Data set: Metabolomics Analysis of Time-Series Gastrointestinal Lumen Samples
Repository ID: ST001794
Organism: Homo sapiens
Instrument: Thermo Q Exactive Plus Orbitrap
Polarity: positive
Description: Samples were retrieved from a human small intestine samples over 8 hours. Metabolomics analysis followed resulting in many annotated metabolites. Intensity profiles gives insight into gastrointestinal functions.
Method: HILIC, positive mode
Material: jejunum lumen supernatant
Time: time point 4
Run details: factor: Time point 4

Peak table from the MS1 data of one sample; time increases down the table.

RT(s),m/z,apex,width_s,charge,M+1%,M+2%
264,61.040,5.7e5,23,-,-,-
264,214.146,5.1e5,3,-,-,-
265,163.133,1.1e6,55,-,-,-
265,146.981,9.3e5,2,-,-,-
265,360.166,8.4e5,9,1,19,-
265,212.104,8.3e5,6,-,-,-
266,303.135,4.0e5,7,1,23,-
267,302.233,1.7e6,8,1,19,-
267,506.292,5.2e5,6,1,30,-
268,484.310,1.8e6,5,1,32,6
268,529.368,1.0e6,4,1,31,-
268,206.118,2.5e5,6,-,-,-
269,102.128,1.6e6,6,-,-,-
269,80.134,6.6e5,7,-,-,-
269,214.148,5.7e5,12,-,-,-
269,74.097,1.6e6,8,-,-,-
269,214.031,5.6e5,4,-,-,-
269,214.145,4.9e5,6,-,-,-
269,197.067,4.5e5,4,-,-,-
270,124.087,4.5e5,28,-,-,-
270,245.093,1.1e6,5,1,18,-
270,338.233,7.4e5,9,1,27,-
270,230.141,3.1e5,47,-,-,-
271,170.060,5.4e5,5,-,-,-
271,289.056,2.4e6,5,1,15,-
271,334.114,6.0e5,6,1,18,-
271,214.109,2.9e5,7,-,-,-
271,192.102,2.4e5,7,-,-,-
271,88.112,1.0e6,4,-,-,-
271,214.071,3.0e5,6,-,-,-
271,86.060,2.3e5,5,-,-,-
272,176.071,3.9e5,7,-,-,-
272,472.304,1.3e6,7,1,25,6
272,227.067,3.0e5,5,1,27,-
272,198.177,2.4e5,7,-,-,-
273,314.233,2.2e6,8,1,18,2
273,60.045,9.1e5,17,-,-,-
273,283.104,7.9e5,5,-,-,-
273,151.062,9.8e5,5,-,-,-
273,123.100,9.3e5,13,-,-,-
274,453.345,1.6e6,11,1,27,-
274,146.981,1.2e6,12,1,3,-
274,102.128,1.8e6,8,-,-,-
275,108.076,2.6e5,7,-,-,-
277,494.348,1.0e6,5,1,25,-
277,138.092,5.0e5,24,1,6,-
277,194.118,2.9e5,8,-,-,-
277,387.215,2.8e5,5,-,-,-
277,284.117,2.5e5,5,-,-,-
277,484.310,1.6e6,4,1,30,-
277,539.407,3.8e5,5,1,39,-
277,450.323,3.4e5,6,1,33,-
277,285.124,2.9e5,17,-,-,-
278,184.064,5.6e5,5,-,-,-
278,529.368,5.2e5,4,1,32,-
278,506.292,4.0e5,4,1,29,-
278,226.119,7.5e5,5,1,12,-
279,356.244,6.1e5,7,-,-,-
279,384.275,5.6e5,7,1,21,-
279,130.087,2.4e5,4,-,-,-
279,512.396,2.4e5,14,-,-,-
280,77.039,1.6e6,29,1,8,-
280,88.112,1.4e6,6,-,-,-
280,300.218,7.2e5,7,-,-,-
280,484.364,7.1e5,20,-,-,-
280,214.033,6.2e5,13,-,-,-
280,214.151,3.9e5,12,-,-,-
280,95.049,4.7e5,65,-,-,-
281,214.036,3.7e5,4,-,-,-
282,88.112,1.4e6,3,-,-,-
282,100.112,3.1e5,11,-,-,-
282,485.368,2.6e5,18,-,-,-
282,312.218,4.9e5,6,-,-,-
282,329.176,4.9e5,6,-,-,-
283,102.128,1.9e6,5,-,-,-
283,479.120,1.3e6,9,1,25,6
283,501.101,2.8e5,9,1,28,-
283,328.119,6.3e5,5,1,23,-
284,166.087,5.4e5,8,-,-,-
284,319.101,2.4e5,5,-,-,-
284,342.177,2.4e5,5,-,-,-
284,146.981,1.4e6,5,-,-,-
284,289.093,3.3e5,5,-,-,-
285,550.342,2.3e5,5,-,-,-
285,111.092,2.9e5,24,-,-,-
285,121.966,2.6e5,22,-,-,-
286,227.103,7.3e5,4,1,15,-
286,288.218,5.6e5,5,1,17,-
286,324.193,3.7e5,5,-,-,-
286,279.135,3.6e5,5,-,-,-
286,227.092,3.2e5,4,-,-,-
286,333.157,2.4e5,4,-,-,-
286,88.112,1.5e6,3,1,6,-
286,77.039,1.5e6,6,-,-,-
286,214.146,6.2e5,4,-,-,-
286,111.056,2.4e5,20,-,-,-
287,150.092,4.2e5,10,-,-,-
288,95.069,1.6e6,3,-,-,-
288,311.205,7.3e5,5,-,-,-
288,61.040,5.6e5,7,-,-,-
